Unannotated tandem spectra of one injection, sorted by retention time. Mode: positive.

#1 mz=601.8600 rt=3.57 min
89.0626[45.31]
133.0861[100.00]
177.1107[31.18]
221.1381[24.33]
590.8670[31.18]
593.3367[43.87]
593.8404[23.28]
599.3831[20.58]
599.8771[24.33]
601.8602[91.06]

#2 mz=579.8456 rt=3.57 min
89.0606[100.00]
102.0674[17.76]
133.0855[96.73]
177.1104[68.90]
178.1166[14.48]
193.0483[17.27]
199.1261[13.16]
221.1380[48.36]
572.3493[15.47]
579.8432[13.98]

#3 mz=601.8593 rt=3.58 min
89.0604[72.51]
133.0847[79.25]
166.0894[36.65]
177.1118[57.13]
265.1649[21.56]
590.8629[23.45]
593.3475[47.97]
593.8424[31.81]
594.3334[21.02]
601.8549[100.00]

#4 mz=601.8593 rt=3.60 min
80.0558[16.52]
89.0608[71.19]
124.0835[16.08]
133.0864[100.00]
177.1134[49.10]
221.1352[27.22]
232.1352[19.20]
243.1521[33.72]
593.8517[21.20]
601.8615[38.62]

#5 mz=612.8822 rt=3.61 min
89.0608[69.38]
133.0857[100.00]
177.1126[37.62]
221.1404[36.25]
232.1282[25.22]
243.1538[21.40]
343.1683[34.91]
468.2545[50.88]
593.3315[18.02]
611.3385[52.05]

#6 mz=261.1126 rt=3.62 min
131.0339[7.58]
132.0588[8.07]
149.0609[30.08]
163.0754[8.56]
174.0769[7.82]
191.0819[8.31]
215.1056[9.53]
238.8683[7.82]
240.0844[15.65]
261.1160[100.00]

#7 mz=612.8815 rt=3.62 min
87.0454[31.96]
89.0602[56.01]
133.0872[74.85]
177.1115[31.69]
199.1262[32.52]
343.1649[41.80]
344.1671[31.15]
468.2496[86.87]
593.3336[34.96]
611.3417[100.00]

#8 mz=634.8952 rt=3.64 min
89.0598[39.60]
133.0868[100.00]
166.0916[11.94]
175.0944[15.70]
177.1125[40.97]
188.1064[26.78]
221.1382[35.16]
265.1636[14.67]
298.1663[16.04]
633.3386[22.35]

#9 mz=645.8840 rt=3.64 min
89.0594[29.15]
131.0701[22.72]
144.0774[21.02]
177.1131[39.99]
635.3914[28.12]
637.3715[23.39]
637.8725[22.38]
643.4027[26.10]
644.0142[27.81]
645.8895[100.00]

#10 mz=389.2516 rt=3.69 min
177.1202[2.27]
225.0459[2.38]
227.0730[3.32]
257.0795[11.81]
258.0863[4.19]
259.1021[2.33]
265.1267[2.38]
347.0963[2.27]
358.0139[1.92]
389.2505[100.00]

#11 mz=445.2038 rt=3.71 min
133.0868[10.92]
147.1236[7.51]
199.1591[6.48]
261.1093[6.99]
399.2957[13.13]
426.3035[10.75]
428.3170[13.31]
429.3160[7.34]
430.3324[100.00]
445.2062[94.19]

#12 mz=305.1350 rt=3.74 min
107.0856[6.97]
113.0564[7.93]
166.9423[8.41]
170.1521[6.97]
196.9562[14.18]
245.1593[6.73]
270.1007[8.41]
285.1750[10.82]
303.1913[9.14]
305.1384[100.00]

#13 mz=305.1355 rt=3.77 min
115.0809[12.85]
175.1533[10.03]
200.1480[12.54]
229.1241[15.05]
250.1617[10.35]
258.1463[10.97]
258.2019[12.85]
290.1821[14.11]
301.1518[10.66]
305.1349[100.00]

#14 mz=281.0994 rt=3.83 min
123.0803[13.56]
133.0650[9.44]
150.0619[6.29]
164.0444[6.29]
204.1496[6.29]
213.0598[7.75]
217.0573[10.66]
253.0586[7.51]
279.1588[8.23]
281.0982[100.00]

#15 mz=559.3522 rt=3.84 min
89.0595[8.02]
215.1272[100.00]
216.1301[7.46]
259.1523[20.75]
260.1595[9.30]
303.1779[8.51]
523.3114[14.14]
524.3203[8.20]
541.3220[23.01]
559.3544[16.35]

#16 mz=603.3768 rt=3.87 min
133.0853[16.41]
197.1163[10.68]
215.1274[100.00]
216.1305[17.15]
241.1473[7.49]
259.1532[32.35]
303.1797[10.11]
567.3394[20.00]
585.3452[21.77]
603.3813[21.19]

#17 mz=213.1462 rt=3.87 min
143.9778[8.07]
144.0036[9.80]
149.1311[5.76]
157.1057[10.95]
170.9110[6.34]
184.9209[10.66]
193.1601[6.63]
193.9248[6.63]
195.1213[19.02]
213.1492[100.00]

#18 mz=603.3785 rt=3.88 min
89.0606[13.21]
133.0838[10.54]
215.1276[100.00]
216.1321[16.74]
259.1526[34.47]
303.1812[15.06]
567.3396[17.74]
585.3480[27.51]
586.3558[8.68]
603.3757[29.76]

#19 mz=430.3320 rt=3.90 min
118.0866[5.22]
128.0681[9.03]
129.0687[6.06]
199.1329[5.50]
280.0398[5.08]
403.1675[5.08]
411.2238[6.63]
412.3109[5.22]
428.3220[5.64]
430.3341[100.00]

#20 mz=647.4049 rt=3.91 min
89.0613[9.81]
133.0856[12.61]
177.1125[5.76]
215.1277[100.00]
216.1312[17.25]
259.1540[15.23]
303.1795[22.97]
611.3651[11.00]
629.3726[18.57]
647.4040[31.74]

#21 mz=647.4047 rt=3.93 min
89.0620[16.33]
133.0870[14.65]
215.1275[100.00]
216.1328[14.82]
259.1538[11.39]
260.1547[5.75]
303.1792[13.71]
611.3699[8.54]
629.3750[18.42]
647.4048[28.17]

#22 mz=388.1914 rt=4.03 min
91.0568[12.54]
121.0746[10.08]
183.0518[10.63]
189.1362[10.90]
233.1561[8.45]
268.1571[8.17]
277.2159[7.90]
285.1366[17.16]
331.1200[10.35]
388.1887[100.00]

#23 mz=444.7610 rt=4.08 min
128.0728[17.09]
173.1283[5.96]
215.1266[6.84]
271.2036[19.04]
273.2222[7.03]
426.3107[8.40]
427.2414[6.54]
428.3173[100.00]
429.3213[32.03]
430.3329[7.32]

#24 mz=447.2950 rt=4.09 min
128.0748[6.42]
156.0997[5.53]
161.1346[5.87]
215.1289[5.87]
271.2054[9.01]
427.2433[6.49]
428.3149[100.00]
429.3203[22.40]
430.3279[12.09]
447.2936[71.58]

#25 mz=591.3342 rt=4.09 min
133.0895[16.31]
207.0655[11.60]
269.1489[6.56]
427.2579[6.56]
529.1990[6.72]
557.3698[7.40]
564.1550[6.56]
589.2912[11.43]
589.3356[6.72]
591.3293[100.00]

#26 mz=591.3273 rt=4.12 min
288.8559[3.21]
299.1416[10.35]
333.1864[4.65]
334.1853[3.77]
424.0979[3.45]
466.2354[20.61]
467.2379[4.73]
478.2139[4.41]
583.8546[3.53]
591.3284[100.00]

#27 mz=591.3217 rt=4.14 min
134.0967[4.59]
199.1392[4.27]
299.1399[18.53]
300.1520[4.67]
333.1844[3.55]
340.1479[3.71]
466.2362[20.30]
467.2355[10.64]
589.3043[3.87]
591.3289[100.00]

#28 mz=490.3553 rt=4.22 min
161.1306[14.64]
273.2266[17.99]
308.1162[12.50]
383.2810[19.81]
412.3232[33.84]
430.3278[61.28]
431.3369[16.16]
472.3799[16.47]
488.2788[12.50]
490.3558[100.00]

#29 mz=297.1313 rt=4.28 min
95.0840[20.17]
145.0032[7.73]
176.0760[6.63]
197.9983[6.63]
237.1103[12.99]
242.1151[9.39]
250.9446[6.08]
266.8290[6.63]
295.1608[6.63]
297.1335[100.00]

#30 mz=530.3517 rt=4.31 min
135.1003[7.31]
143.1074[100.00]
144.1078[13.53]
177.1127[16.27]
275.1849[10.97]
288.2080[7.68]
513.3264[29.98]
527.3042[7.13]
528.2278[7.31]
530.3578[78.42]

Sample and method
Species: Homo sapiens
MS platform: maXis impact HD
This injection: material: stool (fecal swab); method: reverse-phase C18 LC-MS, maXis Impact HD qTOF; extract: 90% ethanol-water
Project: American Gut Phase 1 - Metabolomics
